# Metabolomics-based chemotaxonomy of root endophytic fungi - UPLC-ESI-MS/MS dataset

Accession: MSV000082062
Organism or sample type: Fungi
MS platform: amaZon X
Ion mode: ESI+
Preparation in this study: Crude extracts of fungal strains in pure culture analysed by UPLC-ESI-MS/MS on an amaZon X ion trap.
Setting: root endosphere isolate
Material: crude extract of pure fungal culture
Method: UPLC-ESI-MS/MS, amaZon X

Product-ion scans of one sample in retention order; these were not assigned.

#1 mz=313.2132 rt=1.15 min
m/z 123.0847 0.233; 173.1349 0.184; 185.9280 0.179; 195.7717 0.215; 197.9979 0.201; 202.1155 0.196; 219.1479 0.355; 229.1161 0.193; 237.0919 0.226; 255.0654 0.395; 255.9455 0.346; 257.1439 0.219; 264.9698 0.378; 267.1964 0.582; 279.2155 0.182; 293.2646 0.767; 293.8855 0.209; 294.8943 0.326; 295.2572 1.000; 295.7095 0.204; 296.2546 0.365; 297.0674 0.219.

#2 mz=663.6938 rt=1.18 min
m/z 467.1785 0.060; 495.2122 0.325; 495.7408 0.099; 496.2580 0.262; 549.2278 0.069; 550.7697 0.091; 551.2545 0.705; 552.2052 0.437; 552.4200 0.168; 554.0856 0.060; 561.4595 0.055; 600.1700 0.058; 600.9388 0.058; 607.2887 1.000; 607.5837 0.053; 607.8286 0.064; 608.3434 0.327; 609.3230 0.071; 618.4614 0.057; 639.6467 0.071; 644.9305 0.076; 645.8932 0.062.

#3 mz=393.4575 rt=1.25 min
m/z 195.0843 0.165; 199.0739 0.174; 200.0649 0.148; 211.1319 0.274; 224.0262 0.198; 249.2257 0.149; 251.1620 0.340; 252.1304 0.191; 260.8658 0.142; 267.1051 0.764; 268.0883 1.000; 268.2171 0.263; 269.1210 0.439; 279.1049 0.211; 322.8989 0.184; 335.2895 0.210; 336.1666 0.193; 346.8367 0.148; 374.9178 0.187; 376.2501 0.144; 377.0587 0.169; 377.2938 0.509.

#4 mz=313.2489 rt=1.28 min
m/z 109.0273 0.323; 111.1157 0.491; 123.1457 0.367; 133.9790 0.647; 161.2091 0.426; 173.0798 0.435; 228.2698 0.319; 239.1626 0.376; 242.9671 0.372; 251.9194 0.350; 253.0718 0.524; 256.0843 0.339; 257.1716 1.000; 267.0069 0.399; 278.0973 0.400; 279.1125 0.749; 293.0271 0.331; 295.1451 0.702; 297.1738 0.383; 298.8973 0.362; 304.7532 0.444; 310.0315 0.399.

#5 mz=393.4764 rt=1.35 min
m/z 134.1477 0.075; 173.0223 0.100; 199.1198 0.090; 211.1007 0.233; 215.0614 0.077; 225.0903 0.179; 235.0988 0.062; 241.0587 0.110; 249.2027 0.100; 251.1052 0.114; 267.1200 0.180; 268.1152 1.000; 269.0886 0.335; 281.2341 0.087; 297.0770 0.078; 335.3189 0.126; 352.2184 0.071; 362.8035 0.060; 365.7720 0.079; 375.2731 0.083; 376.1324 0.101; 377.1638 0.092.

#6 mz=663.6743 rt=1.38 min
m/z 495.2350 0.339; 496.1672 0.236; 497.1845 0.042; 512.6156 0.045; 550.3457 0.060; 551.3044 0.736; 552.1903 0.499; 553.1112 0.086; 567.5430 0.065; 595.9061 0.051; 602.0576 0.107; 607.2397 1.000; 607.5002 0.138; 608.3015 0.444; 609.3948 0.059; 614.7210 0.042; 624.2789 0.051; 631.5862 0.048; 640.9907 0.055; 644.9672 0.115; 647.3427 0.053; 652.1802 0.044.

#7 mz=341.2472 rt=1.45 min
m/z 125.0217 0.367; 131.0363 0.269; 181.0615 0.279; 213.0844 0.237; 223.1157 0.226; 238.9978 0.191; 247.1277 0.264; 256.2405 0.196; 280.9627 0.316; 281.2166 0.517; 283.0529 0.226; 284.1782 0.244; 286.2386 0.395; 303.8831 0.207; 312.0407 0.339; 314.1480 0.233; 321.1843 0.208; 321.6555 0.367; 321.9649 0.183; 322.1988 0.243; 323.2592 1.000; 330.0048 0.303.

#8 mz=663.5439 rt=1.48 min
m/z 334.1748 0.043; 495.1484 0.264; 495.3439 0.105; 496.1381 0.076; 496.3419 0.063; 551.2643 0.875; 551.6316 0.054; 551.8084 0.044; 552.2523 0.401; 553.2596 0.063; 588.2680 0.065; 599.9722 0.065; 601.3969 0.056; 601.8344 0.052; 607.2953 1.000; 608.2140 0.186; 608.4015 0.063; 618.3342 0.058; 626.3655 0.078; 627.7292 0.059; 645.4994 0.041; 661.7273 0.066.

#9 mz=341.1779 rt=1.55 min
m/z 104.9893 0.333; 135.1781 0.451; 146.8855 0.364; 157.0681 0.527; 247.2646 0.429; 249.0844 0.397; 250.2391 0.427; 260.9286 0.423; 265.1977 0.666; 266.2859 0.348; 279.0862 0.344; 281.1082 0.573; 282.1927 0.314; 285.1436 0.379; 285.3554 0.419; 304.0882 0.539; 304.3295 0.331; 316.8673 0.448; 319.0843 0.778; 321.1530 0.436; 322.2354 1.000; 323.1943 0.826.

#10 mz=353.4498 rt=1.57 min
m/z 165.0473 0.204; 215.0285 0.782; 218.9751 0.434; 223.1156 0.243; 235.9280 0.337; 237.9451 0.313; 271.0534 0.168; 276.0919 0.703; 306.0795 0.459; 306.8657 0.182; 308.0363 0.367; 311.8346 0.175; 320.8363 0.177; 321.0386 0.235; 327.0845 0.245; 327.8654 0.288; 333.0532 0.190; 333.8530 0.266; 334.1234 1.000; 335.1437 0.763; 336.0914 0.970; 337.2783 0.217.

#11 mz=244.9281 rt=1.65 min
m/z 105.1155 0.151; 120.0843 0.551; 121.0530 0.210; 133.1163 0.151; 160.9694 0.281; 172.1468 0.116; 173.0469 0.558; 185.0529 0.077; 186.1469 0.392; 187.0218 0.285; 194.9592 0.161; 196.8340 0.096; 200.9756 0.118; 209.0467 0.778; 212.1720 0.258; 215.0529 1.000; 215.2454 0.253; 216.1159 0.165; 216.9344 0.174; 217.1112 0.172; 226.1013 0.345; 227.1284 0.655.

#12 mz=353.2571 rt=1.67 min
m/z 209.0220 0.254; 214.9418 0.766; 229.0863 0.229; 231.8656 0.198; 237.9241 0.312; 253.0850 0.423; 255.0850 0.225; 264.8343 0.139; 267.2504 0.218; 274.1470 0.197; 276.1158 0.165; 279.3029 0.159; 292.0216 0.147; 296.0532 0.134; 307.1603 0.350; 308.0044 0.242; 334.0247 1.000; 335.8272 0.137; 336.1396 0.477; 336.7784 0.134; 337.1168 0.139; 339.8027 0.126.

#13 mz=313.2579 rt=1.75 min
m/z 109.0479 0.521; 123.1640 0.406; 157.0638 0.611; 172.1471 0.944; 185.1781 0.389; 187.0710 0.399; 199.9594 0.377; 201.0329 0.490; 209.0222 0.356; 219.1482 0.375; 227.1182 0.729; 239.1472 0.356; 255.9165 0.536; 257.1364 0.643; 259.1238 0.405; 271.2317 1.000; 277.8655 0.353; 294.0740 0.437; 294.3396 0.437; 295.0660 0.368; 295.2916 0.346; 295.8065 0.521.

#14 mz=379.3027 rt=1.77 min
m/z 172.1341 0.584; 183.1586 0.835; 233.1139 0.574; 244.8371 0.511; 252.1336 0.526; 255.1982 0.616; 267.0184 0.621; 275.0061 0.807; 291.0684 0.532; 314.9595 0.528; 318.1964 0.646; 320.1554 0.562; 323.2408 0.767; 332.0141 0.745; 334.0025 0.950; 339.1764 0.507; 348.1157 0.623; 356.2331 1.000; 360.3427 0.525; 361.1536 0.849; 363.1983 0.750; 377.2107 0.882.

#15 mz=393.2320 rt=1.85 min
m/z 143.1011 0.126; 148.9910 0.281; 194.8340 0.124; 211.0308 0.248; 224.9978 0.150; 249.0927 0.180; 250.1158 0.176; 251.1544 0.312; 267.0829 0.529; 268.1610 1.000; 269.1229 0.676; 280.0819 0.174; 281.1996 0.210; 291.1110 0.164; 309.1868 0.238; 335.1293 0.115; 347.9281 0.117; 357.3802 0.120; 371.9568 0.115; 375.0621 0.153; 376.2475 0.247; 377.1963 0.139.

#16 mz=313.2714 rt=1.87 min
m/z 109.0212 0.594; 147.1132 0.456; 151.1784 0.587; 169.0485 0.317; 187.0220 0.314; 219.1579 0.353; 236.9935 0.392; 237.1808 0.449; 241.1972 0.334; 254.0069 0.342; 254.7719 0.297; 261.1782 0.427; 267.1473 0.324; 267.8369 0.399; 291.8625 0.382; 293.0707 0.919; 294.0513 0.426; 294.9047 0.670; 295.2193 1.000; 296.2607 0.354; 297.2544 0.327; 299.9908 0.374.

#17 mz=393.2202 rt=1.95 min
m/z 148.9661 0.223; 167.0506 0.135; 200.1413 0.172; 225.0507 0.141; 227.1381 0.120; 243.9598 0.169; 261.1469 0.121; 267.1169 0.435; 267.3019 0.138; 268.1340 1.000; 269.1531 0.450; 279.1034 0.116; 281.1342 0.178; 288.2437 0.116; 335.3781 0.171; 373.0122 0.118; 373.2473 0.192; 373.4226 0.134; 375.1160 0.160; 376.3206 0.394; 376.9094 0.201; 377.2343 0.257.

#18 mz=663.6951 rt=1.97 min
m/z 334.1155 0.058; 494.8019 0.060; 495.1972 0.319; 496.1929 0.229; 551.2175 0.693; 551.5133 0.138; 552.2494 0.484; 553.3182 0.046; 565.7719 0.054; 570.6162 0.038; 581.0217 0.039; 597.9280 0.038; 602.3348 0.049; 603.9199 0.038; 606.9443 0.072; 607.3213 1.000; 608.2438 0.440; 608.4491 0.059; 624.0967 0.043; 624.9291 0.068; 628.7000 0.050; 644.2480 0.041.

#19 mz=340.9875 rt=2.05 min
m/z 193.1155 0.253; 203.0897 0.291; 226.8788 0.270; 244.2093 0.321; 259.7406 0.244; 265.2459 1.000; 266.3273 0.429; 268.2758 0.615; 282.1941 0.395; 283.1373 0.487; 285.3341 0.437; 294.2094 0.313; 294.7738 0.337; 305.1591 0.342; 306.9591 0.460; 313.1469 0.297; 321.1891 0.916; 322.0406 0.668; 322.3693 0.326; 323.1816 0.827; 325.3444 0.272; 338.0253 0.604.

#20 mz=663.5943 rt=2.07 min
m/z 466.1960 0.047; 495.1643 0.286; 496.2284 0.249; 551.2333 0.926; 551.3918 0.095; 552.2306 0.430; 553.1532 0.074; 553.9915 0.056; 582.2002 0.044; 598.7576 0.110; 599.0952 0.092; 603.9606 0.072; 604.7434 0.095; 607.3206 1.000; 607.5242 0.139; 608.2312 0.279; 608.5001 0.048; 617.9601 0.074; 623.4698 0.058; 635.1154 0.046; 643.8961 0.049; 645.9607 0.067.

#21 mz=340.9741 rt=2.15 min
m/z 121.0196 0.462; 167.2094 0.541; 187.1468 0.354; 189.0937 0.609; 199.1162 0.791; 201.1782 0.338; 217.2002 0.601; 240.1781 0.424; 257.1782 0.530; 268.1781 0.349; 279.1143 0.908; 280.0014 0.725; 281.1608 0.417; 295.1419 0.806; 296.0842 0.452; 297.2166 1.000; 304.9903 0.385; 321.1597 0.433; 322.2795 0.361; 323.2253 0.586; 324.3215 0.458; 334.7719 0.517.

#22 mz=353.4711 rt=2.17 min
m/z 115.1460 0.108; 165.1040 0.130; 214.9961 0.123; 227.0846 0.121; 250.0531 0.106; 278.1761 0.145; 284.9333 0.157; 291.0529 0.089; 294.6799 0.116; 295.1794 0.140; 307.0792 0.123; 308.0290 0.246; 317.1317 0.140; 322.9907 0.167; 325.9985 0.112; 328.8660 0.115; 330.3965 0.108; 332.1155 0.244; 334.0893 1.000; 335.1696 0.196; 336.0764 0.617; 337.1563 0.174.

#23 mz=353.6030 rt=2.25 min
m/z 108.0530 0.174; 113.0530 0.154; 182.9298 0.382; 215.0462 0.564; 216.8822 0.176; 241.1210 0.311; 251.9595 0.219; 267.1783 0.153; 270.1158 0.285; 273.8656 0.244; 285.0142 0.157; 287.3478 0.155; 291.9280 0.157; 307.1169 0.560; 307.2794 0.239; 308.2160 0.177; 311.0963 0.622; 317.2096 0.183; 334.1287 1.000; 335.1577 0.228; 336.1270 0.500; 339.0322 0.332.

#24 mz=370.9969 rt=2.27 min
m/z 111.1159 0.443; 129.0951 0.251; 146.9622 0.262; 254.0221 0.257; 258.9148 0.574; 259.1883 0.344; 267.2094 0.366; 307.0560 0.471; 308.1620 0.269; 309.8032 0.396; 311.0922 0.277; 325.9510 0.666; 329.9593 0.305; 335.3028 0.299; 339.2659 0.270; 345.3967 0.396; 351.2173 1.000; 352.2178 0.339; 353.0863 0.320; 354.1174 0.298; 355.0876 0.651; 356.0165 0.497.

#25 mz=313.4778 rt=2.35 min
m/z 111.0878 0.130; 119.1157 0.139; 133.0185 0.156; 155.9905 0.184; 172.1840 0.341; 173.1962 0.320; 197.0220 0.177; 213.1224 0.240; 215.0216 0.118; 243.1220 0.127; 251.9904 0.137; 253.1360 0.458; 255.8996 0.119; 267.2294 0.198; 270.1096 0.212; 284.0845 0.127; 293.9709 0.156; 295.0743 1.000; 295.7100 0.126; 297.2022 0.297; 301.7407 0.177; 310.8658 0.160.

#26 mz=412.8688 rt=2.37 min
m/z 188.8967 0.444; 198.9284 0.411; 208.9592 0.390; 231.2189 0.671; 249.7905 0.530; 255.2062 0.554; 283.3379 0.777; 292.0338 0.641; 301.1163 0.832; 337.0545 0.619; 338.1650 0.891; 370.0220 0.577; 378.9597 0.390; 379.1512 0.539; 390.7051 0.457; 391.8268 0.578; 393.1491 1.000; 393.4322 0.449; 393.9811 0.611; 395.1526 0.436; 397.7408 0.512; 411.2387 0.470.

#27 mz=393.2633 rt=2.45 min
m/z 207.1308 0.132; 208.9887 0.133; 211.1181 0.107; 215.1636 0.125; 237.2066 0.123; 251.1230 0.216; 253.1138 0.093; 261.2156 0.097; 267.1954 0.279; 268.1628 1.000; 269.1900 0.578; 270.1727 0.192; 283.9907 0.090; 293.9593 0.130; 299.0844 0.091; 309.2023 0.131; 323.2298 0.091; 352.1382 0.087; 370.7774 0.173; 375.1405 0.485; 376.2227 0.276; 377.1843 0.163.

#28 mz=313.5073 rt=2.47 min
m/z 108.9530 0.253; 121.1442 0.194; 133.0534 0.156; 151.0261 0.197; 155.9872 0.308; 173.1039 0.322; 180.0530 0.329; 211.1044 0.280; 221.2095 0.202; 227.1491 0.308; 231.1469 0.171; 241.2404 0.161; 244.2093 0.320; 251.8981 0.501; 253.9707 0.358; 257.1817 0.373; 259.0530 0.183; 280.1470 0.195; 289.8986 0.198; 294.6913 0.257; 295.1071 1.000; 295.3089 0.327.

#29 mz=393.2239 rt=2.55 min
m/z 149.0209 0.223; 149.9283 0.106; 169.0842 0.111; 199.1174 0.093; 211.1468 0.089; 213.1348 0.090; 223.1584 0.181; 224.9991 0.102; 249.1585 0.152; 265.0933 0.150; 267.1421 0.209; 268.1835 1.000; 269.1151 0.196; 298.0844 0.103; 309.0863 0.101; 335.2664 0.112; 337.1469 0.101; 374.6880 0.106; 375.2456 0.089; 376.1130 0.111; 377.0358 0.126; 377.3036 0.105.

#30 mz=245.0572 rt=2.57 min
m/z 120.1131 0.250; 157.1466 0.127; 159.2092 0.129; 173.0275 0.312; 182.9907 0.058; 185.0528 0.091; 186.0800 0.221; 186.9043 0.158; 187.2121 0.107; 188.0293 0.076; 189.1156 0.078; 199.0844 0.129; 201.1583 0.441; 202.0842 0.109; 209.1355 0.374; 215.0844 1.000; 216.0231 0.365; 216.9366 0.104; 217.2127 0.081; 225.0259 0.330; 225.9903 0.073; 227.1041 0.560.

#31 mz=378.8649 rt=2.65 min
m/z 115.0842 0.281; 123.0218 0.235; 143.1158 0.353; 157.0767 0.309; 159.0960 0.297; 211.1200 0.335; 216.1781 0.250; 239.1469 0.243; 251.1112 0.500; 269.1447 0.348; 285.2718 0.268; 288.9594 0.269; 293.1473 0.381; 300.0543 0.237; 314.1196 0.394; 317.8970 0.247; 323.2171 0.261; 332.0291 0.449; 333.1157 0.249; 334.0565 1.000; 359.1852 0.402; 361.1830 0.481.

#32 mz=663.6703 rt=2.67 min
m/z 366.1779 0.047; 419.2408 0.048; 495.2331 0.292; 496.1014 0.059; 496.3038 0.071; 497.2244 0.067; 499.7729 0.066; 551.2783 0.604; 551.6824 0.072; 552.2585 0.246; 553.2605 0.049; 599.0466 0.063; 599.9488 0.054; 607.3041 1.000; 608.3313 0.120; 608.7320 0.085; 619.8029 0.056; 644.6398 0.076; 645.6119 0.065; 646.5585 0.103; 648.1345 0.047; 660.1285 0.052.

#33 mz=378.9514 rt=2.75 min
m/z 157.1937 0.382; 159.0870 0.503; 194.1157 0.575; 195.0805 0.433; 198.2407 0.414; 239.2820 1.000; 251.1210 0.778; 253.1206 0.709; 284.2093 0.427; 294.1402 0.411; 305.3344 0.457; 317.9677 0.667; 318.1209 0.586; 331.0831 0.527; 333.2111 0.565; 337.8663 0.467; 355.8775 0.845; 357.8948 0.873; 359.0855 0.629; 360.1467 0.492; 361.1384 0.486; 363.2178 0.743.

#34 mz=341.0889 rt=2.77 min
m/z 108.9292 0.234; 110.1017 0.211; 111.1085 0.157; 120.0219 0.202; 166.1127 0.209; 177.1030 0.282; 199.1470 0.193; 229.0816 0.303; 239.0346 0.255; 245.0847 0.304; 254.3030 0.392; 256.3029 0.182; 268.1791 0.327; 271.0389 0.281; 279.1222 0.172; 299.0846 0.158; 307.2152 0.346; 310.9904 0.269; 320.3033 0.187; 321.1255 0.221; 322.1353 0.596; 323.1208 1.000.

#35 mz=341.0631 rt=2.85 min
m/z 115.1155 0.372; 116.9970 0.510; 134.9592 0.343; 138.9906 0.410; 147.0602 0.399; 192.0842 0.472; 221.0216 0.567; 222.9905 0.463; 227.1667 0.333; 265.2325 0.620; 280.1782 0.341; 280.9593 0.520; 285.1440 0.338; 291.9906 0.329; 295.8663 0.690; 311.1288 0.561; 317.7410 0.625; 320.9304 0.970; 321.2625 0.682; 321.8365 0.381; 322.3420 0.419; 323.0871 1.000.

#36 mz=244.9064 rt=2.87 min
m/z 119.0527 0.115; 120.0392 0.138; 136.0532 0.083; 143.0798 0.149; 157.1112 0.089; 159.9897 0.113; 161.0978 0.133; 169.1154 0.068; 171.1467 0.098; 173.0843 0.080; 175.8968 0.100; 183.2093 0.177; 198.9657 0.242; 201.2063 0.434; 209.1327 0.163; 215.0868 1.000; 217.1683 0.312; 217.8656 0.097; 221.9905 0.219; 225.0936 0.581; 225.9587 0.086; 227.1060 0.448.

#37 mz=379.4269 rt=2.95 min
m/z 143.0531 0.572; 152.0803 1.000; 171.0491 0.700; 173.0533 0.373; 242.7724 0.282; 250.0770 0.423; 252.1426 0.467; 281.2573 0.276; 296.2719 0.278; 332.0431 0.764; 334.0299 0.811; 335.0529 0.442; 343.2242 0.493; 343.9565 0.277; 344.1628 0.437; 358.2646 0.384; 360.3061 0.666; 360.9059 0.363; 361.4138 0.468; 363.2313 0.376; 364.0469 0.415; 369.9281 0.303.

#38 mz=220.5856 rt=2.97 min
m/z 115.0531 1.000; 120.1416 0.599; 123.1155 0.584; 150.8357 0.478; 161.1354 0.048; 201.0532 0.421; 201.7766 0.789; 202.0299 0.519; 205.0005 0.040.

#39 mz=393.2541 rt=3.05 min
m/z 134.0439 0.130; 149.0179 0.222; 183.0842 0.107; 213.0528 0.148; 225.1155 0.151; 246.8971 0.153; 251.0942 0.227; 254.9593 0.109; 265.1390 0.214; 268.1153 1.000; 269.1709 0.330; 278.9714 0.158; 319.8993 0.126; 322.1212 0.146; 332.9667 0.108; 347.2719 0.118; 362.2661 0.125; 375.1195 0.180; 376.1724 0.138; 376.3216 0.133; 377.0981 0.159; 377.3078 0.115.

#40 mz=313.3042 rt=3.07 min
m/z 133.0760 0.704; 146.9974 0.400; 177.0534 0.321; 185.2403 0.208; 188.1168 0.297; 188.8976 0.540; 193.0216 0.339; 219.0051 0.547; 225.0844 0.252; 238.9830 0.252; 248.9282 0.253; 253.9283 0.327; 257.1315 0.232; 267.0600 0.354; 269.0674 0.641; 276.1328 0.214; 277.2501 0.415; 289.7402 0.295; 294.0311 1.000; 294.8387 0.569; 295.0910 0.546; 307.7073 0.353.

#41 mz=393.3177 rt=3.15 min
m/z 149.0267 0.177; 150.1105 0.202; 199.0994 0.145; 207.1168 0.147; 211.0316 0.215; 213.0537 0.152; 221.1910 0.158; 253.0605 0.137; 267.0686 0.218; 268.1608 1.000; 269.1697 0.469; 276.0530 0.163; 277.8347 0.184; 307.8968 0.136; 323.1869 0.130; 334.0026 0.217; 335.3065 0.132; 364.0844 0.155; 371.3174 0.186; 375.2033 0.187; 376.3125 0.131; 377.2444 0.223.

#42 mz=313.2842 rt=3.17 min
m/z 121.1467 0.260; 194.9782 0.219; 211.1498 0.370; 215.1598 0.362; 225.0604 0.255; 227.2134 0.364; 229.1846 0.382; 238.9926 0.277; 239.2290 0.310; 251.0720 0.240; 253.8006 0.436; 257.0641 0.418; 257.3027 0.248; 267.2086 0.406; 281.0387 0.271; 285.1526 0.435; 289.7093 0.304; 289.9037 0.270; 293.1240 0.479; 294.0473 1.000; 295.1165 0.659; 297.0423 0.412.

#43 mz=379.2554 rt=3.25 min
m/z 159.0219 0.273; 171.1502 0.377; 227.0533 0.321; 239.0842 0.413; 242.2404 0.296; 252.2076 0.512; 253.1993 0.433; 268.0425 0.711; 294.1763 0.332; 319.1518 0.339; 334.1572 0.726; 336.9177 0.450; 339.1036 0.257; 343.2653 0.445; 351.8344 0.266; 354.8852 0.762; 356.4305 0.292; 360.8056 0.737; 361.1126 1.000; 362.2666 0.431; 364.4283 0.283; 370.0713 0.706.

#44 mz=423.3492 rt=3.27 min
m/z 177.0846 0.473; 209.0217 0.462; 261.9286 0.408; 295.8363 0.499; 308.1136 0.451; 313.3117 0.479; 325.1467 0.403; 340.1155 0.665; 359.1465 0.446; 370.8608 0.871; 373.3030 0.398; 377.9299 0.463; 379.1136 1.000; 379.9594 0.908; 383.9420 0.920; 394.7411 0.554; 402.1014 0.634; 404.1455 0.754; 405.1161 0.468; 406.2119 0.734; 407.1979 0.461; 411.4907 0.979.

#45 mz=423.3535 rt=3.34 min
m/z 178.1157 0.225; 221.1471 0.215; 260.2719 0.252; 292.9236 0.439; 298.0826 0.204; 299.0534 0.397; 300.9695 0.514; 301.8655 0.217; 310.0719 0.537; 336.8840 0.445; 344.8350 0.217; 351.1155 0.398; 352.7739 0.235; 367.2734 0.386; 376.0551 0.213; 377.0501 0.247; 377.9099 0.419; 379.0674 1.000; 381.0524 0.274; 385.4158 0.245; 404.9480 0.332; 407.1822 0.633.

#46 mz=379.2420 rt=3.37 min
m/z 130.8656 0.527; 133.0627 0.382; 159.1371 0.385; 171.1561 0.428; 173.1466 0.351; 182.9720 0.360; 185.1154 0.337; 212.8970 0.355; 233.2406 0.328; 250.0532 0.404; 275.0663 0.324; 311.1468 0.331; 320.0592 0.375; 322.0319 0.678; 334.0911 1.000; 336.2629 0.546; 350.9905 0.401; 359.1901 0.374; 360.1179 0.540; 361.0792 0.491; 362.1306 0.579; 363.3030 0.345.

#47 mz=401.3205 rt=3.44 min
m/z 112.9906 0.195; 133.0641 1.000; 145.0116 0.283; 147.0281 0.197; 154.0531 0.181; 177.1326 0.176; 189.1504 0.162; 195.0771 0.399; 207.0530 0.337; 208.0705 0.172; 225.1493 0.249; 251.1562 0.282; 313.1180 0.452; 356.0710 0.260; 357.1341 0.612; 369.3033 0.148; 377.7343 0.145; 379.7538 0.151; 383.1549 0.469; 385.2239 0.149; 391.8342 0.143; 393.9596 0.181.

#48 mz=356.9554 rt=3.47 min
m/z 133.0755 1.000; 145.0311 0.353; 151.0562 0.122; 163.0716 0.205; 171.0286 0.106; 176.9667 0.187; 189.0762 0.109; 195.0948 0.284; 251.2098 0.130; 254.9300 0.142; 265.0731 0.197; 284.9905 0.139; 296.9417 0.112; 309.0843 0.115; 321.7404 0.134; 337.0244 0.123; 338.0261 0.212; 338.2685 0.184; 339.0676 0.207; 339.9128 0.121; 340.2477 0.222; 341.1567 0.260.

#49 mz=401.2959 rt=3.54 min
m/z 133.0733 1.000; 134.1165 0.109; 145.0271 0.496; 147.0639 0.154; 163.0412 0.123; 177.1010 0.467; 188.9563 0.227; 195.0964 0.104; 207.0781 0.200; 215.0779 0.140; 233.1104 0.094; 239.0969 0.295; 251.0851 0.264; 269.1207 0.120; 295.1495 0.260; 313.0373 0.218; 313.2131 0.170; 314.1872 0.081; 339.1204 0.114; 357.1598 0.757; 383.1081 0.167; 383.9845 0.163.

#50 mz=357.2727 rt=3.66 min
m/z 132.9978 0.707; 134.0777 0.267; 144.9738 0.346; 162.9606 0.195; 177.0409 0.395; 189.1433 0.301; 195.0936 0.352; 207.0027 0.203; 251.1753 1.000; 269.1156 0.191; 270.2372 0.186; 310.2719 0.314; 310.8668 0.244; 313.1173 0.208; 322.2721 0.267; 326.0596 0.217; 333.9008 0.189; 338.0490 0.213; 338.2089 0.194; 339.1716 0.575; 340.0843 0.553; 341.0309 0.475.

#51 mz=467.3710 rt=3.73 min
m/z 229.1849 0.505; 263.0347 0.220; 301.0234 0.197; 329.9603 0.196; 332.1467 0.251; 333.0930 0.531; 361.2779 0.216; 379.3365 0.211; 382.7941 0.290; 402.0528 0.217; 422.1369 0.257; 423.1725 1.000; 431.0112 0.268; 439.6900 0.198; 445.5217 0.238; 447.9294 0.254; 448.1576 0.281; 448.9030 0.276; 449.1734 0.441; 454.7092 0.242; 458.9278 0.229; 459.8345 0.708.

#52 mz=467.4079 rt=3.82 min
m/z 258.9281 0.132; 263.0413 0.115; 327.9287 0.151; 329.1476 0.134; 333.1469 0.152; 334.1342 0.320; 361.1862 0.160; 379.2384 0.331; 401.4324 0.123; 405.1141 0.146; 405.2918 0.156; 420.7718 0.144; 423.1346 1.000; 423.2978 0.108; 424.3245 0.141; 431.8655 0.105; 438.2119 0.142; 438.9280 0.238; 447.9032 0.171; 448.2188 0.545; 449.0399 0.128; 450.2919 0.147.

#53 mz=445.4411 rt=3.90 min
m/z 133.0997 1.000; 134.0388 0.148; 145.0974 0.459; 171.1588 0.085; 177.0330 0.648; 189.0061 0.390; 190.0396 0.075; 195.0599 0.338; 207.0479 0.288; 215.1160 0.368; 221.0624 0.191; 239.1202 0.345; 251.1122 0.479; 283.1208 0.138; 295.1570 0.445; 313.1542 0.100; 339.1425 0.446; 357.1613 0.678; 358.1694 0.150; 401.1501 0.494; 402.2172 0.081; 427.2400 0.147.

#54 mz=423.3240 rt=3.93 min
m/z 151.0531 0.232; 203.2406 0.270; 236.9594 0.217; 239.1064 0.328; 280.9908 0.330; 297.8969 0.252; 298.1829 0.266; 308.9280 0.395; 335.1155 0.301; 336.8094 0.254; 338.1155 0.245; 362.0530 0.533; 364.0618 0.265; 376.9600 0.329; 379.2078 0.286; 399.8549 0.258; 404.1232 0.795; 404.8042 0.342; 405.1506 1.000; 407.0847 0.331; 417.7743 0.256; 418.9980 0.186.

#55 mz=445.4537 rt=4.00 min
m/z 127.1514 0.133; 133.0945 1.000; 134.1463 0.133; 145.0666 0.645; 177.1026 0.848; 189.0741 0.387; 195.1669 0.208; 207.1232 0.185; 215.0918 0.431; 221.0103 0.214; 233.0228 0.111; 239.0836 0.958; 251.0710 0.533; 269.1028 0.154; 276.8975 0.119; 283.1567 0.191; 295.0681 0.358; 339.1759 0.372; 357.1318 0.660; 358.1208 0.148; 401.1911 0.934; 427.1883 0.382.

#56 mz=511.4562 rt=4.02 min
m/z 273.0857 0.107; 287.0779 0.074; 361.1853 0.076; 379.2266 0.086; 405.1585 0.081; 421.1606 0.084; 423.1600 0.203; 424.1776 0.093; 437.9434 0.075; 449.1580 0.212; 461.1159 0.060; 461.9285 0.089; 467.1649 0.745; 467.3676 0.070; 467.7388 0.073; 468.1101 0.117; 490.2190 0.250; 490.8699 0.071; 491.2090 1.000; 492.2784 0.805; 493.2084 0.102; 509.2102 0.123.

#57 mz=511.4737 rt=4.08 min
m/z 198.9622 0.111; 318.0218 0.193; 336.0530 0.254; 361.0533 0.196; 362.2405 0.131; 379.1156 0.147; 383.8340 0.085; 389.0843 0.118; 405.1099 0.393; 405.2155 0.081; 406.2408 0.083; 411.2721 0.165; 415.1780 0.102; 422.8968 0.189; 423.1678 0.930; 449.3391 0.273; 462.8655 0.165; 467.2841 1.000; 469.0859 0.105; 492.1899 0.474; 493.2265 0.328; 493.9946 0.109.

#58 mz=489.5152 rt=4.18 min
m/z 145.0376 0.631; 171.0396 0.300; 177.0702 0.702; 189.1023 0.587; 195.0907 0.145; 206.9903 0.153; 215.0262 0.518; 221.0323 0.447; 233.1153 0.146; 239.1388 1.000; 251.0700 0.266; 265.1232 0.136; 283.1624 0.302; 295.1167 0.592; 339.1279 0.248; 357.1820 0.155; 383.1691 0.384; 401.1680 0.929; 402.1796 0.144; 445.2946 0.713; 470.1751 0.233; 471.0926 0.361.

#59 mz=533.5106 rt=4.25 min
m/z 171.1108 0.201; 177.0906 0.396; 189.0781 0.312; 195.0332 0.136; 207.0410 0.192; 215.0867 0.212; 221.0520 0.124; 239.0173 0.203; 251.0729 0.488; 265.0949 0.108; 283.1826 0.115; 295.1841 0.348; 313.0894 0.105; 327.1627 0.098; 339.1284 0.567; 383.1320 0.193; 427.1809 0.242; 445.1717 1.000; 471.1084 0.120; 489.2621 0.302; 490.2240 0.274; 515.2429 0.271.

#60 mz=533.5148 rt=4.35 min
m/z 177.0159 0.748; 189.0598 0.357; 195.1044 0.219; 207.2236 0.183; 215.0902 0.245; 220.9807 0.307; 239.1013 0.488; 251.1082 0.275; 264.9640 0.150; 283.0802 0.426; 295.1368 0.294; 339.0441 0.166; 383.1864 0.641; 401.1934 0.146; 427.0870 0.191; 445.2554 1.000; 446.2632 0.206; 489.0551 0.428; 489.2694 0.501; 490.1085 0.282; 515.0339 0.162; 515.2811 0.326.

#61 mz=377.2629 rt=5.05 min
m/z 160.2094 0.315; 164.1468 0.291; 170.0844 0.367; 177.1468 0.380; 251.0736 0.986; 277.1612 0.380; 289.0075 0.431; 315.0457 0.607; 316.1005 0.441; 334.0936 0.416; 353.1708 0.330; 353.6581 0.414; 353.8798 0.619; 356.2143 0.505; 358.0173 1.000; 359.1059 0.519; 359.7127 0.522; 361.8484 0.305; 362.3421 0.448; 363.2111 0.322; 367.2655 0.498; 375.3736 0.307.

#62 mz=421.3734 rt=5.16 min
m/z 126.1469 0.274; 133.0631 0.676; 161.0454 0.265; 192.0397 0.492; 199.0436 0.275; 214.0219 0.280; 258.1177 0.541; 280.1155 0.267; 328.0500 0.273; 342.7099 0.574; 376.2182 0.304; 384.0777 0.271; 385.7719 0.264; 391.0532 0.283; 399.1977 0.514; 400.1208 0.322; 402.0245 0.750; 402.9152 0.750; 403.1926 1.000; 403.9660 0.531; 405.0581 0.440; 411.1637 0.419.

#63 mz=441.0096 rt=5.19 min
m/z 227.1503 0.094; 269.1026 0.050; 305.0430 0.079; 325.1873 0.048; 361.2760 0.054; 379.1279 0.082; 380.8466 0.060; 395.1489 0.048; 397.9977 0.052; 410.1004 0.092; 412.0916 0.054; 414.7871 0.062; 421.2100 0.142; 421.9689 0.057; 422.2039 0.072; 423.0895 0.119; 424.2220 0.077; 425.0216 0.060; 430.6673 0.145; 432.2210 1.000; 432.7529 0.289; 433.1976 0.091.
